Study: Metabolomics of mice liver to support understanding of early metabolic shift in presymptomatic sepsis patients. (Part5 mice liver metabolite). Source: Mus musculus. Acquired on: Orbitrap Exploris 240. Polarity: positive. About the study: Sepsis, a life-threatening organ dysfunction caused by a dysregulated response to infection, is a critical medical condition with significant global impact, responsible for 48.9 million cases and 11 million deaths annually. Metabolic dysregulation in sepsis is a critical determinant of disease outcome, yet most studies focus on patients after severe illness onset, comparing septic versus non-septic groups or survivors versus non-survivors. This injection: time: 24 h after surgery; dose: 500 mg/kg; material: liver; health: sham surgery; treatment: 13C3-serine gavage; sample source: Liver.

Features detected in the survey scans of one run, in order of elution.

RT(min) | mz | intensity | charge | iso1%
0.07 | 118.086 | 9.9e5 | - | -
0.11 | 132.958 | 1.1e6 | - | -
0.19 | 164.984 | 1.0e5 | - | -
0.20 | 150.969 | 1.1e6 | - | -
0.20 | 104.963 | 3.3e5 | - | -
0.20 | 173.029 | 2.2e5 | - | -
0.20 | 98.980 | 1.1e5 | - | -
0.20 | 130.963 | 1.1e5 | - | -
0.20 | 97.966 | 9.3e4 | - | -
0.21 | 79.956 | 4.4e5 | - | -
0.21 | 81.954 | 2.0e5 | - | -
0.21 | 96.982 | 2.0e5 | - | -
0.21 | 282.883 | 1.2e5 | - | -
0.21 | 118.979 | 1.0e5 | - | -
0.22 | 263.889 | 2.3e5 | - | -
0.22 | 149.961 | 1.2e5 | 1 | 19
0.22 | 308.900 | 1.2e5 | - | -
0.22 | 115.963 | 1.1e5 | - | -
0.22 | 484.828 | 1.0e5 | - | -
0.23 | 191.972 | 3.7e5 | - | -
0.23 | 264.873 | 2.7e5 | 1 | 8
0.23 | 88.968 | 1.6e5 | - | -
0.24 | 417.840 | 1.5e5 | - | -
0.24 | 429.824 | 1.2e5 | - | -
0.25 | 159.013 | 7.0e5 | - | -
0.31 | 431.819 | 4.5e5 | 1 | 18
0.37 | 418.811 | 1.0e5 | - | -
0.42 | 400.800 | 1.7e5 | - | -
0.44 | 150.969 | 4.2e5 | - | -
0.47 | 118.086 | 7.9e5 | - | -
0.57 | 118.086 | 8.2e5 | - | -
0.57 | 132.958 | 4.8e5 | - | -
0.67 | 462.825 | 2.7e5 | - | -
0.70 | 118.086 | 8.3e5 | - | -
0.75 | 172.992 | 1.8e5 | - | -
0.76 | 89.964 | 6.8e5 | - | -
0.76 | 135.969 | 3.8e5 | - | -
0.78 | 90.971 | 1.1e5 | - | -
0.79 | 480.836 | 1.0e5 | - | -
0.90 | 118.086 | 7.7e5 | - | -
0.90 | 73.969 | 3.5e5 | - | -
0.91 | 305.148 | 9.2e5 | 1 | 11
0.91 | 265.145 | 7.7e5 | 1 | 11
0.91 | 303.148 | 7.3e5 | 1 | 14
0.91 | 293.119 | 6.8e5 | 1 | 11
0.91 | 204.220 | 4.7e5 | 1 | 10
0.91 | 112.112 | 3.4e5 | - | -
0.91 | 449.078 | 1.9e5 | - | -
0.91 | 297.115 | 1.7e5 | - | -
0.91 | 259.143 | 1.4e5 | - | -
0.91 | 85.089 | 1.2e5 | - | -
0.91 | 256.134 | 1.2e5 | - | -
0.91 | 162.956 | 1.2e5 | - | -
0.91 | 451.079 | 1.0e5 | - | -
0.91 | 302.140 | 1.0e5 | - | -
0.91 | 329.096 | 1.0e5 | - | -
0.92 | 118.966 | 1.6e5 | - | -
0.96 | 72.081 | 1.1e6 | 1 | 5
0.96 | 208.087 | 3.5e5 | 1 | 9
0.96 | 75.092 | 2.8e5 | - | -
0.96 | 248.090 | 2.5e5 | 1 | 11
0.96 | 147.163 | 1.7e5 | - | -
0.96 | 246.090 | 1.3e5 | - | -
1.00 | 86.993 | 6.0e5 | 1 | 12
1.00 | 101.008 | 5.7e5 | 1 | 12
1.00 | 130.965 | 3.3e5 | - | -
1.00 | 218.984 | 3.2e5 | - | -
1.00 | 216.951 | 3.0e5 | - | -
1.00 | 148.977 | 2.6e5 | - | -
1.00 | 248.900 | 2.2e5 | - | -
1.00 | 102.970 | 2.2e5 | - | -
1.00 | 234.961 | 1.8e5 | - | -
1.00 | 116.986 | 1.6e5 | - | -
1.00 | 249.949 | 1.5e5 | 1 | 17
1.00 | 114.988 | 1.5e5 | - | -
1.00 | 232.999 | 1.5e5 | - | -
1.00 | 68.982 | 1.4e5 | - | -
1.00 | 137.029 | 1.2e5 | - | -
1.00 | 147.014 | 1.1e5 | - | -
1.00 | 86.009 | 1.1e5 | - | -
1.00 | 250.933 | 1.0e5 | - | -
1.00 | 218.186 | 9.9e4 | - | -
1.02 | 105.003 | 5.2e5 | 1 | 13
1.02 | 132.998 | 4.2e5 | 1 | 12
1.02 | 232.923 | 2.4e5 | 1 | 18
1.02 | 151.009 | 1.5e5 | - | -
1.02 | 125.953 | 1.1e5 | - | -
1.05 | 115.087 | 9.1e5 | - | -
1.05 | 70.065 | 4.7e5 | - | -
1.06 | 155.079 | 4.7e5 | - | -
1.06 | 284.993 | 1.0e5 | - | -
1.08 | 169.095 | 1.1e6 | - | -
1.08 | 298.187 | 1.1e6 | 1 | 15
1.08 | 90.977 | 7.1e5 | - | -
1.08 | 171.053 | 6.2e5 | - | -
1.08 | 185.069 | 5.5e5 | - | -
1.08 | 164.930 | 4.1e5 | - | -
1.08 | 276.871 | 3.6e5 | - | -
1.08 | 142.948 | 3.5e5 | - | -
1.08 | 158.964 | 2.6e5 | - | -
